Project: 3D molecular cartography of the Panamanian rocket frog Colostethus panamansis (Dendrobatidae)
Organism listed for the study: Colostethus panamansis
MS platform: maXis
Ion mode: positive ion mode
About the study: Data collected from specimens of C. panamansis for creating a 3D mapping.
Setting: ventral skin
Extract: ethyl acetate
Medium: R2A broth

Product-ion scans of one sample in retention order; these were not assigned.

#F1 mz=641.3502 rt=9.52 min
large, over 33%	330.218 / 286.177 / 229.155 / 183.150
medium, 8 to 33%	538.301 / 453.219 / 433.242 / 425.222 / 266.115 / 245.127 / 217.134 / 211.143 / 189.124 / 120.082

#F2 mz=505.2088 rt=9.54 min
large, over 33%	231.098
medium, 8 to 33%	247.109 / 232.098 / 136.077
small, up to 8%	444.355 / 202.085

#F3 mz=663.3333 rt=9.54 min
large, over 33%	622.030 / 606.295 / 561.290 / 560.287
medium, 8 to 33%	607.296 / 494.205 / 493.228 / 493.202 / 475.201 / 260.119 / 235.084 / 227.069 / 213.128 / 203.069

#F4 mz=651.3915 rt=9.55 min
large, over 33%	427.258 / 280.206
medium, 8 to 33%	428.260 / 330.197 / 323.179 / 322.177 / 312.190 / 308.195 / 281.204 / 229.153 / 211.148 / 197.129 / 195.110 / 183.149

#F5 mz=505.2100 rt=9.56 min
large, over 33%	231.098
medium, 8 to 33%	247.108 / 232.100 / 136.076
small, up to 8%	444.350 / 248.109 / 245.109 / 213.085 / 202.087 / 137.081

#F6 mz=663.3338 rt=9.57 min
large, over 33%	661.220 / 660.289 / 622.021 / 606.289 / 560.285 / 509.144 / 493.208 / 400.174 / 340.147 / 309.177 / 232.094 / 217.078
medium, 8 to 33%	285.013 / 133.087

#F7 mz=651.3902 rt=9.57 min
large, over 33%	427.254 / 322.180
medium, 8 to 33%	428.262 / 330.206 / 326.204 / 323.184 / 295.159 / 280.204 / 272.127 / 229.154 / 211.144 / 195.115 / 183.147 / 181.093

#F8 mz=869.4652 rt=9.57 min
large, over 33%	344.183
medium, 8 to 33%	592.271 / 588.302 / 526.270 / 498.267 / 471.221 / 379.197 / 345.182 / 326.167 / 229.118 / 227.102 / 218.137 / 217.134
small, up to 8%	231.096

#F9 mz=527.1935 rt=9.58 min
large, over 33%	525.168 / 524.212 / 428.328 / 412.141 / 394.136 / 310.201 / 310.053 / 297.086 / 273.112 / 269.091 / 268.128 / 253.080 / 181.095 / 125.018

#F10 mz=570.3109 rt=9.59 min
large, over 33%	360.192 / 263.140
medium, 8 to 33%	361.195 / 264.141
small, up to 8%	362.202 / 314.186 / 308.161 / 225.126 / 211.107 / 195.113 / 183.112 / 167.119 / 166.088 / 126.058

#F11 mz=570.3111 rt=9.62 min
large, over 33%	360.192 / 263.139
medium, 8 to 33%	361.196 / 264.142
small, up to 8%	369.161 / 342.185 / 308.159 / 265.147 / 247.119 / 225.124 / 195.115 / 183.113 / 167.117 / 126.054

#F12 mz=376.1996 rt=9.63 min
large, over 33%	183.113 / 120.081
medium, 8 to 33%	166.084 / 155.119 / 121.084
small, up to 8%	211.106 / 203.087 / 196.075 / 188.066 / 181.101 / 167.087 / 149.065 / 147.083 / 123.103

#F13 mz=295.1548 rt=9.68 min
large, over 33%	120.080
medium, 8 to 33%	222.127 / 130.064 / 113.035
small, up to 8%	268.158 / 267.149 / 232.107 / 223.135 / 204.088 / 158.057 / 148.077 / 121.084 / 105.071 / 103.053

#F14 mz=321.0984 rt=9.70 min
large, over 33%	303.076 / 277.098 / 259.086
medium, 8 to 33%	304.085 / 285.068 / 278.103 / 260.088 / 258.080 / 247.086 / 231.093 / 123.045
small, up to 8%	248.089 / 230.080 / 147.042

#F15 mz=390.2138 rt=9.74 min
large, over 33%	231.113 / 120.079
medium, 8 to 33%	232.117 / 186.091 / 170.062 / 132.101 / 121.081
small, up to 8%	390.213 / 195.077 / 183.145 / 167.117 / 166.083 / 128.073 / 127.085

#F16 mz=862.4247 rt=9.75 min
large, over 33%	326.172 / 263.140
medium, 8 to 33%	600.267 / 588.299 / 471.225 / 443.227 / 372.154 / 327.175 / 298.176 / 264.141 / 197.129 / 169.136 / 166.085
small, up to 8%	373.157

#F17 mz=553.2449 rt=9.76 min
large, over 33%	277.121 / 231.114 / 166.086 / 120.080
medium, 8 to 33%	278.119 / 232.113 / 227.061 / 167.089 / 97.028
small, up to 8%	279.162 / 259.100 / 208.117 / 203.116 / 123.077

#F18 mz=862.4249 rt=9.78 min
large, over 33%	326.170 / 263.141
medium, 8 to 33%	600.266 / 588.305 / 471.222 / 443.227 / 372.158 / 327.171 / 209.090 / 197.128 / 169.134
small, up to 8%	373.153 / 298.174 / 264.144

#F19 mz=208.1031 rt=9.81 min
large, over 33%	120.080
medium, 8 to 33%	142.064 / 130.071 / 121.084 / 118.063 / 103.055
small, up to 8%	170.060 / 146.058 / 143.069 / 133.082 / 131.070 / 117.055 / 115.055 / 107.050

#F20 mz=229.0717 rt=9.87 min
large, over 33%	212.037 / 158.026
medium, 8 to 33%	213.041 / 195.035 / 186.056
small, up to 8%	214.028 / 192.982 / 165.129 / 150.094 / 127.039 / 116.013 / 108.044 / 107.024 / 96.043

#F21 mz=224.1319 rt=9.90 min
large, over 33%	210.011 / 209.013 / 207.031 / 191.000 / 133.025 / 103.056
medium, 8 to 33%	180.186 / 177.950 / 177.150 / 169.032 / 145.100 / 130.071 / 122.095 / 96.064

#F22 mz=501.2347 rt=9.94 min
large, over 33%	259.092 / 241.082 / 197.128 / 148.060 / 130.047 / 102.055
medium, 8 to 33%	354.153 / 260.096 / 225.128 / 223.075 / 213.084 / 199.137 / 198.127 / 141.069

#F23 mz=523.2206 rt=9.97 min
large, over 33%	394.160
medium, 8 to 33%	477.264 / 443.181 / 395.166 / 376.150 / 375.231 / 355.117 / 348.154 / 271.207 / 265.112 / 247.101 / 173.029 / 170.038 / 120.081

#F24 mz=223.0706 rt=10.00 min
large, over 33%	209.012 / 207.029 / 191.001
medium, 8 to 33%	208.030 / 199.040 / 196.985 / 180.980 / 179.083 / 178.143 / 163.083 / 151.076 / 136.081 / 130.061 / 108.092

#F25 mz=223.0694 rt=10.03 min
large, over 33%	209.014 / 207.029 / 190.999 / 120.079
medium, 8 to 33%	211.002 / 210.026 / 178.961 / 171.022 / 169.030 / 160.121 / 151.107 / 150.057 / 132.954 / 103.056

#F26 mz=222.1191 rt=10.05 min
large, over 33%	120.081
medium, 8 to 33%	209.012 / 207.033 / 190.999 / 103.055
small, up to 8%	210.003 / 192.005 / 171.009 / 169.037 / 157.001 / 149.044 / 131.049 / 108.054 / 105.070

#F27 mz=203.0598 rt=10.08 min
large, over 33%	186.049 / 185.042
medium, 8 to 33%	187.053 / 184.031 / 125.001 / 109.010 / 97.010
small, up to 8%	188.044 / 171.022 / 156.092 / 155.092 / 154.079 / 134.020 / 110.022

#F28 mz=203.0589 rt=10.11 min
large, over 33%	186.049 / 185.041
medium, 8 to 33%	187.051 / 125.000 / 109.009 / 97.010
small, up to 8%	188.045 / 171.026 / 170.087 / 139.048 / 126.976 / 126.021 / 110.026 / 103.053

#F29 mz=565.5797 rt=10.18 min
large, over 33%	310.311 / 282.281
medium, 8 to 33%	355.142 / 327.343 / 313.939 / 311.312 / 309.327 / 300.313 / 299.307 / 283.280 / 281.298 / 243.091 / 227.123 / 148.074

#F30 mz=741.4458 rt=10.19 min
large, over 33%	380.160 / 283.109
medium, 8 to 33%	494.263 / 493.244 / 381.164 / 284.109 / 256.115 / 255.110 / 227.117
small, up to 8%	739.286 / 607.322 / 495.243 / 265.250 / 183.143

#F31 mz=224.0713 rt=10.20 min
large, over 33%	209.011 / 207.033 / 190.999
medium, 8 to 33%	214.983 / 211.008 / 210.003 / 194.993 / 193.000 / 191.998 / 179.953 / 178.998 / 164.980 / 129.907 / 116.969

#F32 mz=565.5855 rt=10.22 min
large, over 33%	310.310 / 282.279
medium, 8 to 33%	311.313 / 310.126 / 300.317 / 299.301 / 283.283 / 281.295
small, up to 8%	357.934 / 341.913 / 327.346 / 317.135 / 309.336 / 229.161

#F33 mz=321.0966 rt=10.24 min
large, over 33%	303.077 / 247.085
medium, 8 to 33%	304.079 / 275.080 / 248.088
small, up to 8%	305.078 / 285.204 / 285.084 / 285.060 / 276.083 / 257.070 / 219.091 / 188.053 / 164.918

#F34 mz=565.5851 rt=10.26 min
large, over 33%	563.376 / 310.310 / 282.280
medium, 8 to 33%	327.358 / 327.332 / 311.308 / 309.325 / 299.307 / 283.287 / 281.295 / 250.177
small, up to 8%	315.938 / 292.164 / 227.066

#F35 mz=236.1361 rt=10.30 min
large, over 33%	120.080
medium, 8 to 33%	121.084 / 103.053
small, up to 8%	188.116 / 177.168 / 167.090 / 166.088 / 155.990 / 149.097 / 149.063 / 131.051 / 122.086 / 121.066 / 119.981

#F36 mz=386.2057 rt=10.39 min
large, over 33%	214.180 / 154.159
medium, 8 to 33%	215.182 / 196.168
small, up to 8%	273.125 / 225.042 / 220.062 / 201.117 / 172.168 / 172.015 / 169.166 / 152.074 / 137.060 / 105.061

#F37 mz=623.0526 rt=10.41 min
large, over 33%	540.006 / 477.990
medium, 8 to 33%	558.018 / 541.009 / 475.992 / 457.984 / 455.985 / 415.972 / 413.978 / 393.971 / 351.959 / 331.954 / 289.944
small, up to 8%	478.989

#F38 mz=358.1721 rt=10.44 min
large, over 33%	197.125 / 134.042
medium, 8 to 33%	225.121 / 198.134 / 161.029 / 152.106 / 141.068 / 129.068 / 116.034
small, up to 8%	235.080 / 199.075 / 173.027 / 123.119 / 101.059

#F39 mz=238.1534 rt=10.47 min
large, over 33%	178.122
medium, 8 to 33%	179.125 / 148.074 / 136.112
small, up to 8%	221.013 / 220.012 / 185.036 / 184.037 / 150.132 / 149.079 / 137.102 / 121.088 / 109.064 / 107.052

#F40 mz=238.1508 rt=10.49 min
large, over 33%	178.123
medium, 8 to 33%	179.126 / 148.074 / 136.112
small, up to 8%	193.168 / 185.041 / 163.109 / 149.085 / 137.095 / 119.080 / 111.063 / 110.075 / 109.064 / 107.087

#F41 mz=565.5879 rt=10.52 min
large, over 33%	310.310 / 282.280
medium, 8 to 33%	327.335 / 311.316 / 309.320 / 299.304 / 283.283
small, up to 8%	520.265 / 477.217 / 446.214 / 380.139 / 300.304 / 282.326 / 281.289

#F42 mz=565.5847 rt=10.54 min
large, over 33%	310.311 / 282.279
medium, 8 to 33%	327.339 / 311.314 / 299.306 / 283.291 / 281.293
small, up to 8%	521.262 / 477.200 / 467.052 / 312.311 / 309.326 / 297.944 / 297.167

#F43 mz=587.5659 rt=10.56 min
large, over 33%	567.206 / 559.029 / 558.016 / 410.166 / 335.239
medium, 8 to 33%	586.046 / 483.134 / 452.103 / 348.066 / 311.139 / 274.931 / 215.121 / 197.123 / 160.975

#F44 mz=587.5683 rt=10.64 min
large, over 33%	586.053 / 559.020 / 558.018 / 133.063
medium, 8 to 33%	571.170 / 375.164 / 275.136 / 246.918 / 185.094 / 174.038 / 171.079 / 154.868 / 133.082 / 99.049

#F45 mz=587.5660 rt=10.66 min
large, over 33%	558.015 / 380.148 / 337.073 / 306.869 / 298.274 / 259.129 / 254.003 / 252.996 / 237.163 / 232.000 / 211.109 / 197.129 / 136.064 / 115.070

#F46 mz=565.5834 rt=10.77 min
large, over 33%	310.310 / 282.279
medium, 8 to 33%	327.335 / 311.315 / 309.326 / 299.309 / 283.285 / 281.294
small, up to 8%	328.337 / 312.314 / 300.308 / 284.284

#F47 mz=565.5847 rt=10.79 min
large, over 33%	310.310 / 282.280
medium, 8 to 33%	327.336 / 311.315 / 309.324 / 299.307 / 283.284 / 281.296
small, up to 8%	328.344 / 321.251 / 312.321 / 300.309 / 173.086

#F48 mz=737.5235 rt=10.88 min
large, over 33%	735.495 / 718.560 / 573.060 / 518.945 / 437.193 / 413.297 / 354.152 / 344.809 / 339.219 / 338.097 / 244.898 / 237.112 / 209.123 / 195.991

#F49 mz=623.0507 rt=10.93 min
large, over 33%	540.007 / 477.988 / 393.971
medium, 8 to 33%	558.015 / 541.010 / 475.994 / 455.984 / 415.971 / 413.977 / 351.959 / 331.953 / 289.942
small, up to 8%	457.982 / 349.963

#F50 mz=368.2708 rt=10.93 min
large, over 33%	150.053
medium, 8 to 33%	309.167 / 304.204 / 222.117 / 190.083 / 146.098 / 135.078 / 123.078 / 119.094 / 95.085
small, up to 8%	204.982 / 190.124 / 177.170 / 130.065

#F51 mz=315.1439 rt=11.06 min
large, over 33%	170.081 / 160.075 / 158.062 / 146.058 / 138.092 / 130.063
medium, 8 to 33%	313.123 / 241.097 / 175.082 / 171.084 / 157.072 / 136.075 / 132.045 / 108.085

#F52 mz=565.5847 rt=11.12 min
large, over 33%	310.312 / 282.279
medium, 8 to 33%	327.337 / 311.314 / 309.327 / 299.306 / 283.282 / 281.296
small, up to 8%	328.339 / 300.306

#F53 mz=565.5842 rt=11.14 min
large, over 33%	310.310 / 282.279
medium, 8 to 33%	327.338 / 311.314 / 309.327 / 299.306 / 283.282 / 281.294
small, up to 8%	328.342 / 300.308

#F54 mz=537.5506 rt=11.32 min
large, over 33%	282.278
medium, 8 to 33%	300.308 / 299.307 / 283.279 / 281.297
small, up to 8%	461.276 / 419.176 / 418.266 / 416.139 / 301.050 / 279.167 / 263.284 / 240.151 / 226.050

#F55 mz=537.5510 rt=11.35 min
large, over 33%	282.279
medium, 8 to 33%	299.308 / 284.284 / 283.285
small, up to 8%	461.280 / 300.307 / 295.157 / 283.251 / 244.125 / 239.148 / 183.065 / 121.110 / 120.079 / 112.113

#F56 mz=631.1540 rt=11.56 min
large, over 33%	380.031 / 359.026 / 356.070 / 355.073 / 355.038 / 345.053 / 333.230 / 289.022 / 285.004 / 277.124 / 225.044 / 211.107 / 166.086 / 165.098

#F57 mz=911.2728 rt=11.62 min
large, over 33%	554.007
medium, 8 to 33%	587.543 / 103.076
small, up to 8%	909.732 / 642.053 / 564.346 / 556.002 / 555.009 / 547.280 / 462.023 / 434.998 / 415.162 / 157.126 / 147.103

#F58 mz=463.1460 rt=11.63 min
large, over 33%	299.062 / 225.043 / 223.062
medium, 8 to 33%	355.067 / 301.059 / 300.059 / 283.030 / 282.051 / 281.051 / 227.025 / 226.045 / 224.066 / 207.035 / 167.056

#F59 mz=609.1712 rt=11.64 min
large, over 33%	563.145 / 546.138 / 545.137 / 528.123 / 527.123 / 499.135
medium, 8 to 33%	564.151 / 543.142 / 529.125 / 526.121 / 517.144 / 498.145 / 497.148 / 471.142

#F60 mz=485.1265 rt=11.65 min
large, over 33%	301.059 / 300.065 / 299.063 / 227.040 / 226.042 / 225.066 / 225.045
medium, 8 to 33%	361.041 / 302.054 / 248.985 / 234.993 / 229.035 / 223.062 / 117.095

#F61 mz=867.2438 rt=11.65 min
large, over 33%	554.008
medium, 8 to 33%	587.547 / 555.006
small, up to 8%	850.201 / 588.576 / 588.535 / 567.018 / 556.010 / 495.044 / 416.026 / 227.131 / 221.036 / 147.101 / 97.066

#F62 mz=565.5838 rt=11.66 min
large, over 33%	310.311 / 282.279
medium, 8 to 33%	327.335 / 311.313 / 309.326 / 299.307 / 283.281 / 281.294
small, up to 8%	328.341 / 312.316 / 300.310

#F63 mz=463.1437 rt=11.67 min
large, over 33%	299.061 / 225.045
medium, 8 to 33%	418.200 / 355.072 / 301.060 / 300.066 / 298.162 / 282.065 / 281.055 / 227.024 / 224.062 / 223.062 / 212.027 / 211.022

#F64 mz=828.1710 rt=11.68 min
large, over 33%	654.112 / 653.114 / 556.014 / 330.194 / 185.080
medium, 8 to 33%	635.093 / 587.544 / 559.515 / 331.188 / 289.175 / 289.067 / 257.142 / 213.111 / 110.058

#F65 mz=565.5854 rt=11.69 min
large, over 33%	310.311 / 282.280
medium, 8 to 33%	327.339 / 311.316 / 309.327 / 299.306 / 283.283 / 281.296
small, up to 8%	328.341 / 300.310 / 284.286

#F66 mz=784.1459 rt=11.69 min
large, over 33%	587.553 / 554.012 / 286.163 / 229.104 / 185.077 / 184.077
medium, 8 to 33%	781.521 / 588.542 / 555.022 / 443.079 / 246.105 / 221.040 / 182.112 / 148.106

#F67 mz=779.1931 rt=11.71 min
large, over 33%	777.528 / 554.002
medium, 8 to 33%	555.008 / 481.122 / 371.100 / 355.070 / 223.058
small, up to 8%	417.315 / 359.037 / 341.263 / 341.020 / 158.056 / 132.987 / 103.079

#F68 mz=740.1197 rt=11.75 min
large, over 33%	738.327 / 737.510 / 554.010 / 272.061 / 243.025 / 242.138 / 208.098 / 208.040 / 202.082 / 197.079 / 186.077 / 185.081 / 182.089 / 180.118

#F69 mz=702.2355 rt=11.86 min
large, over 33%	359.030 / 355.069 / 299.059 / 223.062
medium, 8 to 33%	429.084 / 371.100 / 361.021 / 360.028 / 357.068 / 341.021 / 285.010 / 281.053 / 225.043 / 167.053

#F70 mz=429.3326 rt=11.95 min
large, over 33%	427.303 / 271.166 / 221.037 / 169.132 / 161.020 / 137.072
medium, 8 to 33%	427.357 / 382.237 / 227.137 / 225.171 / 215.081 / 153.001 / 141.054 / 109.065

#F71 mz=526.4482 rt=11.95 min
large, over 33%	524.607 / 523.600
medium, 8 to 33%	522.591 / 509.416 / 449.257 / 338.167 / 322.107 / 257.003 / 243.025 / 204.127 / 170.077 / 133.085
small, up to 8%	319.182 / 233.080

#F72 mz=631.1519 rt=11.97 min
large, over 33%	629.136 / 359.027 / 356.070 / 355.080 / 354.033 / 345.057 / 299.063 / 290.018 / 286.006 / 285.008 / 277.113 / 249.120 / 223.067 / 165.101

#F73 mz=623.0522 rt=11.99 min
large, over 33%	558.020 / 540.005 / 477.992
medium, 8 to 33%	620.437 / 541.010 / 475.994 / 457.984 / 455.987 / 415.973 / 413.979 / 393.973 / 331.953 / 289.942 / 125.992

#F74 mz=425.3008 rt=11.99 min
large, over 33%	423.295 / 423.116 / 333.141 / 319.316 / 298.168 / 294.176 / 279.118 / 221.039 / 171.014 / 161.019 / 155.020 / 134.110 / 112.069 / 97.097

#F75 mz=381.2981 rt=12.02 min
large, over 33%	336.226
medium, 8 to 33%	337.229 / 292.174 / 291.173 / 279.175 / 236.127 / 234.112 / 225.159 / 206.117 / 123.039
small, up to 8%	379.221 / 322.095 / 293.106 / 263.182

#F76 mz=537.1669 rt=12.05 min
large, over 33%	299.066 / 283.285 / 282.279
medium, 8 to 33%	461.273 / 356.062 / 355.072 / 299.302 / 286.004 / 285.015 / 283.029 / 281.297 / 225.045 / 223.066 / 208.029

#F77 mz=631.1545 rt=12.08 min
large, over 33%	629.139 / 373.074 / 371.095 / 356.067 / 355.071 / 355.037 / 327.044 / 321.106 / 300.064 / 299.064 / 285.009 / 261.028 / 225.043 / 223.064

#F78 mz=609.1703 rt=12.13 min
large, over 33%	563.146 / 546.139 / 545.137 / 527.124 / 517.135 / 499.133
medium, 8 to 33%	564.156 / 547.151 / 544.133 / 528.122 / 518.141 / 500.132 / 471.135 / 431.148

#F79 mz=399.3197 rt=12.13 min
large, over 33%	397.291 / 355.213 / 343.219 / 336.226 / 291.166 / 265.158 / 255.115 / 243.073 / 221.033 / 217.159 / 209.080 / 204.104 / 177.073 / 163.076

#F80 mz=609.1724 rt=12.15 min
large, over 33%	563.149 / 546.137 / 545.139 / 528.129 / 527.127 / 517.140 / 499.131
medium, 8 to 33%	564.144 / 544.137 / 543.144 / 500.143 / 471.134 / 407.138 / 310.312

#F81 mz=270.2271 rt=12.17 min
large, over 33%	225.161
medium, 8 to 33%	230.139 / 228.150 / 226.144 / 224.129 / 210.110 / 207.147 / 169.089 / 168.100 / 167.118 / 140.107 / 95.086
small, up to 8%	206.112 / 184.050

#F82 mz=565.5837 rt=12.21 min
large, over 33%	310.309 / 282.279
medium, 8 to 33%	327.337 / 311.313 / 309.326 / 299.305 / 283.280 / 281.297
small, up to 8%	328.337 / 312.319 / 300.316 / 284.284

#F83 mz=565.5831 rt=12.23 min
large, over 33%	310.311 / 282.280
medium, 8 to 33%	327.335 / 311.315 / 309.327 / 299.307 / 283.281 / 281.293
small, up to 8%	328.339 / 300.309 / 284.290

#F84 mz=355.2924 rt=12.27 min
large, over 33%	308.135 / 224.091 / 223.101 / 207.142 / 205.192 / 203.190 / 194.081 / 193.134 / 186.069 / 175.093 / 168.104 / 137.094 / 123.042 / 113.079

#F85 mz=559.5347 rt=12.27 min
large, over 33%	543.407 / 391.167 / 351.284 / 340.225 / 303.070 / 282.051 / 281.094 / 275.042 / 231.070 / 226.087 / 221.040 / 123.115 / 109.099 / 99.046

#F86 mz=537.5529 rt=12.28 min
large, over 33%	282.280
medium, 8 to 33%	299.306 / 283.282 / 281.294
small, up to 8%	461.282 / 301.318 / 300.308 / 283.030 / 254.247 / 96.095 / 95.087

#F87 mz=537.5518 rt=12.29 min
large, over 33%	282.280
medium, 8 to 33%	299.304 / 283.282 / 281.296
small, up to 8%	537.546 / 535.330 / 461.272 / 300.299 / 254.246 / 173.083

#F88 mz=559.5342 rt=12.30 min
large, over 33%	557.303 / 348.228 / 310.321 / 309.251 / 304.022 / 287.158 / 256.090 / 255.129 / 249.002 / 224.044 / 223.068 / 173.079 / 142.088 / 101.071

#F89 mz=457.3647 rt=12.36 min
large, over 33%	455.382 / 411.272 / 373.168 / 339.172 / 295.229 / 277.211 / 265.264 / 259.136 / 211.144 / 202.089 / 193.079 / 173.072 / 164.111 / 112.068

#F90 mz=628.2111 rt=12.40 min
large, over 33%	355.068 / 299.062 / 285.009 / 225.043 / 223.063
medium, 8 to 33%	373.087 / 371.097 / 359.029 / 357.065 / 356.073 / 300.061 / 281.052 / 266.995 / 226.043

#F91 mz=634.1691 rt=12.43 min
large, over 33%	632.138 / 631.133 / 375.087 / 359.062 / 358.067 / 357.069 / 355.069 / 302.061 / 301.059 / 300.062 / 225.052 / 224.066
medium, 8 to 33%	285.011 / 227.043
